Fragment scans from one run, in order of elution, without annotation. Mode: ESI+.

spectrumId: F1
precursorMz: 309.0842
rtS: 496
m_z: [107.0720, 120.0800, 125.0588, 130.0654, 245.0672, 272.1941, 273.0673, 274.0717, 290.2066, 291.0782, 292.0765, 307.1258, 309.0884]
RelativeIntensity: [9, 5, 4, 6, 9, 4, 36, 7, 24, 98, 19, 4, 100]

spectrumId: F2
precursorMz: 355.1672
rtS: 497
m_z: [95.0803, 109.0947, 126.0328, 130.0670, 134.0313, 212.2096, 267.1128, 268.1182, 269.1320, 275.1623, 276.0796, 297.1030, 309.2036, 310.1332, 312.0781, 323.1066, 331.1105, 336.1155, 337.1458, 338.0939, 339.1335, 353.1071]
RelativeIntensity: [9, 8, 8, 10, 8, 9, 87, 100, 22, 8, 12, 10, 9, 9, 12, 11, 9, 15, 9, 17, 25, 23]

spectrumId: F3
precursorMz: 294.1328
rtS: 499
m_z: [76.0358, 91.0559, 103.0512, 104.0472, 105.0342, 109.0922, 118.0657, 119.0547, 120.0513, 128.0571, 130.0626, 131.0679, 137.0897, 146.0610, 147.0679, 148.0433, 154.0635, 275.1195, 276.1310, 279.1465, 292.1588, 294.1366]
RelativeIntensity: [8, 11, 21, 25, 11, 8, 26, 7, 22, 8, 24, 8, 7, 100, 32, 7, 9, 7, 31, 11, 13, 79]

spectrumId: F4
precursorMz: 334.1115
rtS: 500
m_z: [94.0572, 108.1166, 112.0722, 113.0188, 126.0386, 142.0861, 147.0914, 262.0959, 268.1017, 273.1376, 276.1113, 288.1208, 290.0851, 296.9063, 300.0894, 301.0266, 313.1061, 316.1270, 316.3670, 331.1164, 332.1174, 334.1159]
RelativeIntensity: [2, 2, 3, 2, 9, 2, 4, 2, 3, 3, 4, 2, 4, 2, 4, 2, 2, 4, 2, 4, 19, 100]

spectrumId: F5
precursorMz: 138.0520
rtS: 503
m_z: [92.0456, 110.0587, 120.0439, 121.0484]
RelativeIntensity: [40, 4, 100, 12]

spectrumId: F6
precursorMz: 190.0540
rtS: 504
m_z: [91.0459, 100.0740, 103.0581, 105.0743, 106.0490, 109.0202, 112.0267, 113.0196, 117.0514, 118.0685, 129.0491, 131.0716, 145.0715, 155.0648, 172.1171, 175.1004]
RelativeIntensity: [48, 100, 36, 79, 19, 27, 40, 50, 40, 32, 55, 41, 49, 45, 36, 24]

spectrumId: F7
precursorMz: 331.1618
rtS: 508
m_z: [91.0514, 123.0780, 126.0346, 130.0720, 144.0827, 257.1001, 272.1014, 282.1009, 284.1200, 287.1155, 288.1346, 289.0619, 294.1096, 300.0827, 311.1378, 312.1136, 313.0956, 313.2155, 314.1140, 315.1160, 329.1622, 331.1614]
RelativeIntensity: [2, 2, 2, 2, 2, 2, 2, 2, 3, 3, 2, 2, 3, 3, 2, 23, 9, 3, 4, 2, 2, 100]

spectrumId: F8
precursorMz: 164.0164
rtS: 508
m_z: [94.0489, 95.0404, 103.0528, 103.9382, 105.0701, 106.0781, 133.0939]
RelativeIntensity: [40, 23, 100, 9, 78, 62, 28]

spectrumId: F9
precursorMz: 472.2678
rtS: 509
m_z: [105.0708, 120.0731, 136.0623, 148.0617, 151.0926, 268.1114, 269.0822, 270.0999, 281.1027, 308.2202, 310.1245, 328.1188, 339.1169, 348.1121, 349.1111, 385.1491, 415.1094, 439.1905, 452.1815, 454.2252, 456.2316, 470.2036]
RelativeIntensity: [36, 40, 52, 32, 54, 32, 39, 38, 36, 51, 39, 32, 100, 31, 32, 33, 31, 38, 37, 33, 41, 88]

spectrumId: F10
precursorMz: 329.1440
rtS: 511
m_z: [115.0569, 130.0599, 272.0988, 284.1118, 287.1391, 288.1310, 294.0980, 295.1010, 297.1263, 298.1248, 312.1107, 313.1190, 327.1541, 329.1425]
RelativeIntensity: [5, 5, 6, 5, 9, 5, 7, 5, 12, 6, 100, 12, 12, 30]

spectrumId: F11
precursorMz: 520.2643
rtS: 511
m_z: [103.0596, 276.1047, 288.1208, 304.1689, 305.1710, 319.1110, 330.1300, 343.0642, 362.1733, 363.1476, 374.1394, 388.1967, 390.1545, 391.1279, 420.2079, 458.2693, 460.2133, 488.2247, 500.2175, 502.2478, 518.1781, 520.2678]
RelativeIntensity: [3, 2, 2, 10, 6, 3, 2, 2, 4, 2, 2, 4, 2, 3, 5, 3, 5, 5, 3, 4, 4, 100]

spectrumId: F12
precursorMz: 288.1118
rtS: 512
m_z: [91.0505, 97.0808, 103.0476, 105.0603, 106.0662, 107.0671, 115.0569, 119.0746, 124.0726, 125.0724, 128.0730, 131.0753, 148.0399, 152.0720, 176.0670, 261.0821, 268.1170, 269.0928, 270.1138, 271.1121, 272.1039, 286.1386]
RelativeIntensity: [24, 8, 7, 8, 8, 9, 9, 7, 18, 9, 6, 6, 5, 9, 6, 7, 10, 12, 100, 12, 7, 15]

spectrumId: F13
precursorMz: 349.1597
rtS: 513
m_z: [91.0547, 106.0596, 120.0827, 130.0735, 164.0963, 229.1242, 259.0826, 263.0786, 271.0818, 285.1004, 287.1173, 289.0973, 303.1214, 313.0859, 318.1121, 329.0751, 330.1382, 331.1127, 332.0854, 333.1247, 342.1095, 347.1550]
RelativeIntensity: [37, 45, 35, 91, 40, 31, 32, 35, 33, 87, 49, 43, 82, 35, 49, 34, 38, 43, 37, 49, 30, 100]

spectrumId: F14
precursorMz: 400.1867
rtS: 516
m_z: [91.0496, 120.0704, 122.0767, 142.0633, 158.1178, 258.1135, 259.1085, 262.1296, 264.1417, 268.1162, 269.1214, 270.0918, 297.2054, 336.1162, 337.2389, 355.1393, 368.1531, 382.1508, 383.1717, 398.2189, 398.3361, 400.1869]
RelativeIntensity: [11, 21, 11, 17, 11, 12, 12, 11, 14, 12, 13, 11, 11, 15, 14, 16, 20, 11, 12, 92, 31, 100]

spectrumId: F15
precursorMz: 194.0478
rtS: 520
m_z: [92.0552, 93.0506, 94.9895, 103.0475, 104.0441, 106.0633, 107.0513, 108.0413, 109.0540, 110.0030, 116.0569, 117.0549, 118.0591, 120.0445, 121.0751, 129.0568, 130.0632, 133.0700, 135.0847, 146.0618, 148.0611, 149.1067]
RelativeIntensity: [16, 14, 9, 28, 27, 22, 19, 100, 13, 11, 13, 21, 37, 42, 16, 13, 33, 34, 31, 11, 14, 14]

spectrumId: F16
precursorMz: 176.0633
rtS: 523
m_z: [91.0481, 102.0421, 103.0503, 104.0560, 105.0695, 117.0553, 118.0624, 119.0682, 128.0621, 129.0457, 130.0623, 131.0702]
RelativeIntensity: [6, 25, 74, 12, 5, 11, 39, 10, 5, 4, 100, 16]

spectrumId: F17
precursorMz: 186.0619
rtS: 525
m_z: [97.0059, 99.0223, 112.0207, 113.0281, 126.0363, 127.0381, 128.0326]
RelativeIntensity: [5, 13, 14, 11, 100, 8, 5]

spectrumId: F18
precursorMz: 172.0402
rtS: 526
m_z: [89.0357, 90.0407, 100.9714, 103.0456, 104.0777, 112.0116, 115.0533, 115.9728, 116.0469, 117.0539, 118.0614, 119.0424]
RelativeIntensity: [20, 9, 5, 13, 12, 15, 15, 8, 100, 19, 14, 10]

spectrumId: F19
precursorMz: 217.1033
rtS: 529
m_z: [91.0497, 100.0351, 103.0515, 104.0543, 117.0544, 118.0635, 119.0682, 130.0639, 131.0684, 157.0755]
RelativeIntensity: [6, 12, 38, 5, 6, 59, 8, 100, 9, 9]

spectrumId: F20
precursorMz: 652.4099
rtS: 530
m_z: [306.0415, 306.1255, 351.0980, 353.1978, 360.1220, 391.0767, 393.1664, 397.2346, 403.1231, 437.1463, 439.1570, 441.2473, 460.2677, 529.3162, 591.3721, 635.3904, 636.3876, 637.2498, 637.3871, 644.8644, 649.1996, 652.4088]
RelativeIntensity: [5, 5, 5, 5, 5, 5, 5, 5, 5, 11, 5, 5, 5, 5, 5, 97, 34, 5, 12, 10, 6, 100]

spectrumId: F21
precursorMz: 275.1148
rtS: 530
m_z: [99.0745, 100.0803, 105.0338, 107.1068, 109.0631, 112.0685, 113.0560, 127.0419, 128.0645, 129.0717, 130.0691, 142.0647, 153.0639, 154.0626, 155.1030, 218.0659, 229.9914, 246.0885, 258.1062, 259.1532, 272.0780, 273.1617]
RelativeIntensity: [10, 16, 30, 13, 11, 11, 13, 14, 11, 12, 13, 11, 11, 100, 14, 16, 11, 12, 11, 15, 12, 30]

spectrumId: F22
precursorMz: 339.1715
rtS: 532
m_z: [111.0380, 118.0650, 121.0565, 130.0575, 136.0592, 144.0672, 148.0391, 156.0410, 265.0902, 278.1268, 281.0877, 291.1141, 305.0961, 318.0950, 320.1151, 321.0887, 322.2089, 323.1170, 324.1659, 337.1517, 337.4094, 339.1693]
RelativeIntensity: [2, 2, 2, 2, 3, 2, 2, 2, 2, 2, 4, 2, 2, 2, 2, 3, 3, 2, 2, 8, 2, 100]

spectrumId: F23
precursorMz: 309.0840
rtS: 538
m_z: [91.0504, 98.0947, 105.0652, 107.0473, 110.0613, 190.0573, 267.1122, 267.2113, 269.1071, 273.0639, 275.0637, 276.2184, 277.1137, 279.0724, 290.1934, 291.0777, 292.0987, 293.1236, 307.1326]
RelativeIntensity: [5, 5, 7, 4, 4, 5, 4, 4, 5, 12, 4, 4, 9, 4, 6, 100, 10, 10, 10]

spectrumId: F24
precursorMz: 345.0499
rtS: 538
m_z: [98.0892, 116.0789, 124.0620, 166.0919, 266.1040, 286.0693, 287.0943, 297.0994, 299.0694, 307.1061, 309.0989, 310.1340, 313.1243, 317.0582, 318.0648, 325.1459, 326.1093, 327.1140, 328.0893, 329.1382, 340.0784, 343.1332]
RelativeIntensity: [11, 11, 13, 12, 14, 14, 19, 21, 21, 11, 24, 13, 11, 100, 13, 16, 17, 18, 15, 19, 16, 52]

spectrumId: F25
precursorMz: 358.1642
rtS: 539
m_z: [108.0817, 112.0925, 114.0221, 119.0393, 121.0825, 126.0532, 271.0670, 286.0986, 287.1611, 296.1157, 299.0994, 312.1275, 314.1329, 323.1983, 324.1435, 326.1218, 327.0961, 339.0830, 340.1387, 342.0555, 356.1632, 358.1624]
RelativeIntensity: [7, 8, 7, 11, 12, 8, 7, 9, 7, 11, 14, 13, 21, 7, 9, 11, 11, 7, 15, 8, 32, 100]

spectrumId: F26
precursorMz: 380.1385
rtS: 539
m_z: [112.0218, 130.0542, 262.1226, 272.0790, 276.1313, 292.1148, 298.0683, 299.0813, 300.0669, 301.1024, 315.1312, 320.1271, 337.1401, 344.1114, 349.1234, 350.1221, 360.1224, 361.1086, 363.1395, 364.1239, 378.1835, 380.1396]
RelativeIntensity: [11, 15, 16, 12, 14, 13, 13, 14, 11, 13, 16, 18, 12, 17, 18, 15, 24, 18, 17, 14, 30, 100]

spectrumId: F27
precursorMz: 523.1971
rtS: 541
m_z: [118.0629, 158.0668, 278.0810, 279.0827, 280.0893, 281.1098, 283.0394, 295.1501, 302.0916, 320.1371, 321.1357, 323.1100, 325.1079, 362.1558, 363.0988, 430.1159, 492.1506, 503.1539, 506.1915, 520.2705, 521.2750, 523.1931]
RelativeIntensity: [8, 4, 7, 7, 8, 7, 4, 4, 6, 62, 8, 8, 6, 7, 4, 5, 5, 4, 4, 20, 20, 100]

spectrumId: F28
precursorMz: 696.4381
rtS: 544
m_z: [133.0816, 257.1057, 294.0840, 296.1426, 321.0937, 323.1266, 327.2005, 353.0791, 353.2148, 376.1143, 377.1516, 382.1504, 389.1741, 418.1164, 453.1230, 462.1434, 485.2786, 679.4075, 680.4175, 681.4160, 693.2792, 696.4386]
RelativeIntensity: [5, 4, 6, 4, 5, 5, 8, 4, 4, 6, 4, 4, 4, 4, 5, 11, 4, 68, 25, 5, 4, 100]

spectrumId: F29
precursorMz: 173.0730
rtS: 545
m_z: [91.0475, 99.0285, 102.0408, 107.0532, 112.0147, 114.0576, 117.0504, 118.0414, 119.0548, 120.0491, 128.0648, 129.0603, 130.0592]
RelativeIntensity: [100, 37, 71, 34, 56, 40, 38, 24, 45, 66, 54, 26, 47]

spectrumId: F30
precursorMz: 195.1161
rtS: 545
m_z: [93.0738, 94.0617, 99.0503, 103.0531, 104.0476, 107.0602, 108.0718, 109.0523, 115.0823, 118.0477, 121.1118, 122.0782, 123.0828, 125.0725, 126.0306, 128.1018, 133.0693, 135.0903, 138.0834, 149.1027, 154.0589, 177.0949]
RelativeIntensity: [36, 48, 22, 22, 30, 100, 47, 31, 39, 29, 43, 23, 32, 28, 25, 38, 39, 95, 26, 92, 40, 38]

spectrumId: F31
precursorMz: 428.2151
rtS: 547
m_z: [91.0503, 130.0658, 158.0600, 251.1135, 278.1242, 285.1035, 312.1408, 314.1029, 319.0732, 366.1270, 367.0956, 370.1436, 382.1562, 386.1338, 398.1410, 409.1499, 410.2114, 412.2751, 413.0943, 413.2779, 426.2328, 428.2146]
RelativeIntensity: [8, 14, 9, 5, 5, 7, 17, 8, 7, 6, 10, 6, 7, 6, 8, 6, 9, 7, 5, 6, 14, 100]

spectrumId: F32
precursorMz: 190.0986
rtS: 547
m_z: [89.0324, 91.0528, 102.0441, 104.0528, 105.0897, 106.0662, 107.0425, 108.0411, 111.9389, 114.0848, 115.0633, 116.0522, 117.0609, 119.0590, 120.0722, 128.0447, 130.0622, 131.0504, 132.1012, 133.0455, 146.0741, 148.1104]
RelativeIntensity: [43, 30, 44, 30, 36, 100, 22, 48, 16, 23, 14, 31, 38, 86, 22, 33, 34, 71, 32, 34, 34, 37]

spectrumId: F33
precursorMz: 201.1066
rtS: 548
m_z: [58.0605, 89.9526, 91.0494, 93.0555, 95.0846, 102.0501, 103.0493, 107.0418, 113.0487, 113.9954, 115.0538, 116.0435, 119.0936, 122.0608, 123.0890, 142.0637, 144.1310, 147.8743, 153.0633, 154.0543, 156.0643, 157.0965]
RelativeIntensity: [11, 10, 100, 42, 54, 47, 90, 36, 35, 49, 88, 15, 52, 35, 34, 39, 26, 7, 10, 49, 55, 34]

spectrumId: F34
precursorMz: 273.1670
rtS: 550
m_z: [96.0437, 101.0198, 103.0494, 106.0530, 107.0794, 111.0396, 112.0750, 114.0957, 116.0485, 117.0589, 119.0552, 121.0763, 123.0369, 128.1112, 129.9884, 146.0865, 155.0881, 255.1139, 257.1569, 265.1949, 271.1547, 273.1661]
RelativeIntensity: [4, 2, 4, 2, 2, 4, 2, 2, 2, 3, 2, 2, 2, 3, 2, 2, 2, 2, 2, 2, 4, 100]

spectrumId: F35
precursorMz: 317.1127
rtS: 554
m_z: [106.0561, 110.0591, 115.0509, 120.0439, 130.0665, 143.0670, 260.1011, 267.0756, 268.0782, 269.0796, 271.1822, 282.1167, 283.0823, 284.1188, 285.0891, 286.0906, 298.1477, 299.0968, 300.0696, 301.0774, 315.0608, 315.1284]
RelativeIntensity: [6, 6, 11, 11, 11, 7, 13, 100, 24, 8, 7, 9, 6, 8, 26, 6, 15, 19, 8, 19, 15, 11]

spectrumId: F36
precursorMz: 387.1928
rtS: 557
m_z: [119.0774, 267.0928, 268.1220, 284.1096, 301.1449, 322.1986, 324.1202, 325.1105, 327.1275, 328.1113, 339.0728, 343.0997, 352.1758, 353.1244, 355.1667, 356.1553, 367.2166, 368.1317, 369.1230, 371.1061, 385.1705, 387.1881]
RelativeIntensity: [3, 3, 8, 4, 3, 3, 3, 3, 6, 6, 3, 4, 3, 3, 6, 4, 4, 3, 3, 4, 12, 100]

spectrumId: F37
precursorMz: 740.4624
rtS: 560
m_z: [133.0807, 265.1078, 287.1239, 293.0485, 303.1032, 304.1127, 309.1874, 328.0928, 373.1216, 397.2469, 437.1207, 456.1163, 457.1460, 459.1537, 460.2682, 611.3508, 679.3596, 723.4302, 724.4442, 737.2050, 737.8730, 740.4698]
RelativeIntensity: [6, 4, 4, 5, 5, 6, 9, 5, 6, 4, 4, 7, 6, 5, 4, 8, 4, 49, 17, 4, 4, 100]

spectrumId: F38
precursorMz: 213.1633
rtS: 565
m_z: [97.0362, 98.0631, 100.0700, 102.0023, 105.0737, 111.0466, 113.0301, 114.0847, 115.0568, 115.1178, 118.0620, 125.0743, 126.0401, 129.0620, 130.0600, 134.0917, 140.1460, 141.0560, 141.1361, 155.0715, 161.1052, 168.1274]
RelativeIntensity: [21, 21, 34, 15, 26, 13, 38, 69, 55, 20, 26, 19, 15, 19, 31, 13, 100, 14, 17, 16, 17, 14]

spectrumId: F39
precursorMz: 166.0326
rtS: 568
m_z: [94.9898, 95.0339, 96.0698, 97.0038, 98.1272, 103.0544, 104.0447, 105.0646, 106.0651, 106.9927, 108.0346, 109.0625, 118.0570, 121.0759, 122.0537, 125.0048, 126.0111, 132.9938, 133.0562, 136.0776, 140.0392, 166.0336]
RelativeIntensity: [13, 11, 7, 50, 6, 19, 50, 57, 12, 10, 16, 14, 15, 7, 14, 100, 11, 10, 18, 8, 13, 17]

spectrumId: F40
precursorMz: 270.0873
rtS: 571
m_z: [91.0461, 97.0524, 100.0348, 104.0471, 105.0631, 107.0476, 108.0533, 110.9885, 111.0879, 113.0368, 114.0873, 116.1144, 122.0539, 127.0857, 130.0430, 140.0501, 141.0530, 146.0472, 167.0584, 180.0799, 186.0643, 213.0587]
RelativeIntensity: [39, 14, 12, 17, 30, 15, 33, 21, 13, 50, 51, 60, 17, 15, 20, 100, 21, 15, 14, 11, 23, 21]

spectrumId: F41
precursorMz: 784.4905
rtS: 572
m_z: [136.0489, 161.0502, 267.1738, 299.0857, 306.0396, 309.0591, 329.1454, 394.1026, 431.1435, 474.1521, 479.1252, 480.1779, 501.1263, 523.1589, 529.3119, 548.2130, 622.2559, 692.3544, 760.2233, 767.4562, 768.4524, 784.4881]
RelativeIntensity: [9, 8, 8, 11, 8, 8, 9, 7, 14, 8, 8, 7, 10, 7, 8, 10, 8, 7, 8, 30, 35, 100]

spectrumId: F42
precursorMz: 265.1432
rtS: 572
m_z: [91.0461, 93.0656, 94.0561, 95.0405, 96.0569, 100.0712, 103.0524, 104.0484, 105.0658, 108.0507, 110.0162, 112.0428, 113.0395, 119.0377, 121.0792, 130.0641, 132.0642, 140.0661, 146.0520, 149.0293, 263.1153, 265.1416]
RelativeIntensity: [8, 8, 10, 7, 10, 7, 6, 9, 6, 11, 10, 8, 9, 7, 11, 10, 8, 4, 11, 6, 17, 100]

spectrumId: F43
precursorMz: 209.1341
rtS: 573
m_z: [91.0483, 92.0265, 97.0074, 104.0584, 105.0573, 106.0664, 107.0487, 110.0516, 114.0840, 115.0550, 119.0575, 120.0432, 121.0764, 122.0814, 132.0650, 133.0704, 135.1175, 137.1397, 142.0584, 147.0893, 163.1468, 192.0507]
RelativeIntensity: [22, 10, 10, 17, 33, 30, 23, 10, 13, 32, 10, 12, 100, 20, 10, 18, 11, 9, 9, 24, 12, 10]

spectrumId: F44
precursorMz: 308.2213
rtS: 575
m_z: [97.0604, 100.0331, 105.0495, 107.0807, 109.0650, 112.0603, 117.0645, 120.0470, 122.0859, 128.0703, 143.0735, 273.0941, 275.1133, 276.1847, 288.1754, 289.1276, 291.2064, 292.1021, 292.2098, 306.1190, 306.2001, 308.2203]
RelativeIntensity: [4, 5, 6, 6, 5, 4, 6, 4, 5, 6, 6, 6, 12, 14, 5, 7, 5, 7, 6, 11, 9, 100]

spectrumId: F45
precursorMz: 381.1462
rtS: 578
m_z: [129.0555, 130.0630, 133.0560, 144.0896, 155.0709, 259.0910, 260.0922, 261.0893, 277.0981, 278.1026, 279.1033, 284.1383, 305.1003, 319.1187, 320.1120, 322.1145, 349.1000, 363.1322, 364.1459, 365.0946, 379.1754, 381.1420]
RelativeIntensity: [16, 8, 5, 4, 7, 9, 7, 6, 7, 99, 20, 5, 5, 6, 4, 5, 4, 16, 5, 10, 11, 100]

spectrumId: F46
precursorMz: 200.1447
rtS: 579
m_z: [93.0744, 96.9567, 99.0180, 101.0312, 102.0365, 103.0362, 106.0408, 107.0542, 115.0528, 116.0533, 117.0739, 118.0695, 119.0444, 123.1052, 128.0539, 129.0566, 131.0956, 140.0470, 143.1027, 152.0876, 154.0674, 155.0756]
RelativeIntensity: [15, 13, 13, 10, 14, 8, 16, 70, 100, 25, 50, 15, 15, 11, 17, 10, 15, 18, 10, 11, 9, 9]

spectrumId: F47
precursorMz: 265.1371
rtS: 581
m_z: [94.0617, 103.0526, 104.0481, 105.0298, 105.0754, 106.0590, 107.0668, 110.0682, 115.0503, 117.0578, 118.0681, 119.0636, 120.0765, 128.0639, 132.0495, 134.0861, 143.0784, 146.0581, 179.0652, 188.1431, 263.1644, 265.1374]
RelativeIntensity: [4, 7, 4, 3, 2, 8, 8, 3, 7, 4, 4, 3, 8, 3, 3, 2, 2, 5, 2, 2, 2, 100]

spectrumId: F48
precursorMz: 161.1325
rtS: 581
m_z: [85.1177, 91.0532, 104.0693, 105.0662, 107.1036, 114.9409, 115.0503, 117.9644, 118.0754]
RelativeIntensity: [34, 32, 61, 96, 52, 16, 100, 13, 29]

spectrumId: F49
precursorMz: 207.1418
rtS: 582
m_z: [91.0512, 93.0628, 95.0809, 103.0580, 104.0491, 105.0676, 106.0580, 107.0756, 109.0446, 115.0513, 117.0602, 118.0642, 119.0788, 120.0427, 121.0616, 130.0648, 131.0685, 132.0722, 143.0730, 144.0742, 146.0866, 147.0875]
RelativeIntensity: [57, 71, 45, 34, 53, 87, 39, 56, 27, 57, 25, 61, 100, 73, 37, 98, 50, 37, 34, 44, 47, 28]

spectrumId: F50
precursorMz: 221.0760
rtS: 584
m_z: [91.0477, 101.0336, 102.0448, 105.0603, 113.0345, 114.0286, 115.0517, 116.0495, 125.0048, 128.0448, 129.0567, 130.0635, 132.0304, 134.0784, 139.0596, 140.0500, 141.0516, 142.0594, 146.0616, 156.0494, 170.0748, 177.0663]
RelativeIntensity: [8, 9, 16, 10, 26, 9, 76, 16, 9, 15, 8, 16, 8, 10, 12, 100, 17, 13, 11, 12, 11, 8]

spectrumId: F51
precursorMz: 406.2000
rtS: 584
m_z: [258.1152, 259.0807, 260.1919, 263.0917, 264.0954, 269.0928, 270.0802, 275.0849, 278.1246, 284.1602, 288.1089, 289.1057, 290.1180, 291.1280, 304.1309, 341.1359, 363.1202, 370.0951, 376.1420, 386.1882, 404.1605, 406.2002]
RelativeIntensity: [3, 2, 2, 4, 9, 2, 3, 3, 3, 2, 4, 5, 16, 3, 8, 2, 2, 2, 5, 2, 7, 100]

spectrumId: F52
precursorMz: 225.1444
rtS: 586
m_z: [97.0617, 102.0362, 103.0595, 105.0669, 107.0800, 109.0627, 115.0558, 117.0687, 121.0901, 123.0964, 128.0534, 129.0610, 130.0580, 132.0603, 140.0434, 141.0560, 151.0997, 154.0664, 155.0707, 181.0769, 182.0867, 225.1415]
RelativeIntensity: [9, 6, 5, 10, 15, 10, 69, 8, 11, 8, 16, 14, 31, 5, 17, 9, 7, 100, 36, 21, 27, 23]

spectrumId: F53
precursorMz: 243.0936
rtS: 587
m_z: [91.0499, 102.0426, 103.0519, 104.0502, 105.0617, 116.0482, 117.0546, 118.0648, 130.0620, 145.0744, 243.0901]
RelativeIntensity: [8, 5, 100, 24, 6, 18, 6, 22, 12, 6, 15]

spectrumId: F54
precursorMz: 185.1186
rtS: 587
m_z: [104.0440, 109.0564, 112.0331, 112.0674, 113.0338, 114.0191, 115.0462, 121.0689, 126.0411, 127.0366]
RelativeIntensity: [11, 9, 35, 41, 100, 41, 49, 35, 56, 37]

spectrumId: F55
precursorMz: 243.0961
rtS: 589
m_z: [91.0496, 102.0410, 103.0515, 104.0504, 105.0618, 116.0479, 117.0528, 118.0648, 119.0712, 128.0490, 129.0452, 130.0567, 145.0739]
RelativeIntensity: [9, 8, 100, 22, 5, 34, 8, 22, 4, 5, 5, 11, 5]

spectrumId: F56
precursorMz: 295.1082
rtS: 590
m_z: [91.0460, 104.0423, 105.0454, 109.0751, 115.0519, 116.9638, 119.0594, 124.0380, 131.0616, 158.0605, 161.1046, 188.0767, 216.0879, 256.0788, 257.0544, 259.1914, 265.0858, 266.0506, 276.1292, 277.0925, 279.1265, 293.1006]
RelativeIntensity: [35, 18, 29, 17, 35, 18, 19, 20, 22, 17, 16, 16, 18, 20, 16, 22, 38, 15, 43, 100, 25, 58]

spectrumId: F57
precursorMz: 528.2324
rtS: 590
m_z: [130.0643, 131.0698, 172.1013, 243.0917, 275.1016, 281.0894, 286.1545, 287.1549, 299.0800, 381.0808, 508.1708, 510.1330, 525.2778, 526.1628, 526.2744]
RelativeIntensity: [71, 10, 5, 16, 4, 28, 100, 26, 5, 4, 5, 9, 6, 6, 4]

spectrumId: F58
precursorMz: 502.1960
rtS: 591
m_z: [101.0618, 102.1007, 130.0603, 133.0633, 144.0772, 175.0223, 243.0885, 259.0989, 262.1190, 263.1049, 285.0878, 300.0666, 310.1011, 326.0978, 339.0987, 352.1873, 469.2580, 472.1900, 482.1529, 485.2887, 499.1596, 500.2283]
RelativeIntensity: [15, 15, 21, 14, 21, 14, 100, 14, 30, 15, 15, 15, 20, 15, 18, 15, 15, 15, 27, 14, 15, 24]

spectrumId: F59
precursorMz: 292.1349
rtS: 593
m_z: [91.0549, 95.0789, 103.0509, 105.0327, 115.0534, 118.0652, 127.0845, 129.0645, 130.0643, 131.0621, 143.0978, 158.0585, 229.0705, 269.9707, 274.0869, 274.2159, 275.1041, 276.0918, 290.2093, 292.1364]
RelativeIntensity: [17, 25, 15, 5, 10, 7, 6, 7, 100, 17, 4, 24, 4, 4, 5, 4, 5, 7, 31, 67]

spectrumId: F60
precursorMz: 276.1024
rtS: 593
m_z: [91.0497, 103.0526, 106.0639, 107.0908, 115.0569, 116.0606, 118.0539, 120.0764, 121.0593, 127.0548, 128.0617, 130.0603, 133.0745, 153.0656, 159.0190, 161.0725, 173.0726, 191.0739, 231.0989, 260.0992, 274.1093, 276.1043]
RelativeIntensity: [9, 18, 5, 5, 6, 4, 4, 5, 4, 4, 4, 4, 5, 3, 5, 3, 6, 4, 5, 11, 9, 100]

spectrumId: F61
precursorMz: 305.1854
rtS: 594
m_z: [96.0402, 103.0540, 105.0726, 107.0632, 109.0479, 112.0469, 112.1140, 118.0762, 119.0789, 120.0863, 121.0675, 129.0719, 130.1007, 131.0666, 132.0786, 144.0759, 260.2175, 275.1349, 286.1906, 287.2105, 290.1312, 303.1450]
RelativeIntensity: [29, 100, 94, 37, 30, 29, 26, 33, 39, 71, 29, 27, 27, 36, 31, 37, 28, 36, 35, 43, 32, 75]

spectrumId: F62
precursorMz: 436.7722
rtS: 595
m_z: [91.0530, 105.0813, 129.0629, 259.1059, 263.0973, 277.0881, 282.0925, 290.1101, 297.0897, 300.0984, 301.0936, 304.1285, 305.1339, 325.1486, 337.1469, 343.1044, 395.1046, 407.1790, 418.1600, 421.1088, 434.1701, 435.1769]
RelativeIntensity: [37, 42, 39, 37, 61, 51, 38, 50, 38, 44, 34, 59, 59, 41, 39, 47, 50, 38, 45, 79, 50, 100]

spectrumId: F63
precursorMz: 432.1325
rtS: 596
m_z: [91.0432, 104.0532, 117.0501, 119.0304, 125.0559, 132.0460, 136.0618, 159.0788, 287.0900, 296.0776, 309.1146, 310.0658, 319.1088, 345.1180, 371.1282, 374.1672, 385.1511, 399.1155, 402.1686, 412.1149, 415.1567, 430.2923]
RelativeIntensity: [21, 21, 20, 23, 20, 29, 63, 20, 33, 81, 25, 23, 28, 33, 27, 21, 30, 27, 22, 26, 32, 100]

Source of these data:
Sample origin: Bacteria (unidentified marine isolate)
Mass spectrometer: micrOTOF-Q II
Medium: A1 liquid medium
Method: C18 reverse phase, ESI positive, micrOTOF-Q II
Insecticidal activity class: C
Extract: ethyl acetate
Material: bacterial culture extract
Data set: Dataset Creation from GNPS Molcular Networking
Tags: Marine, Bacteria
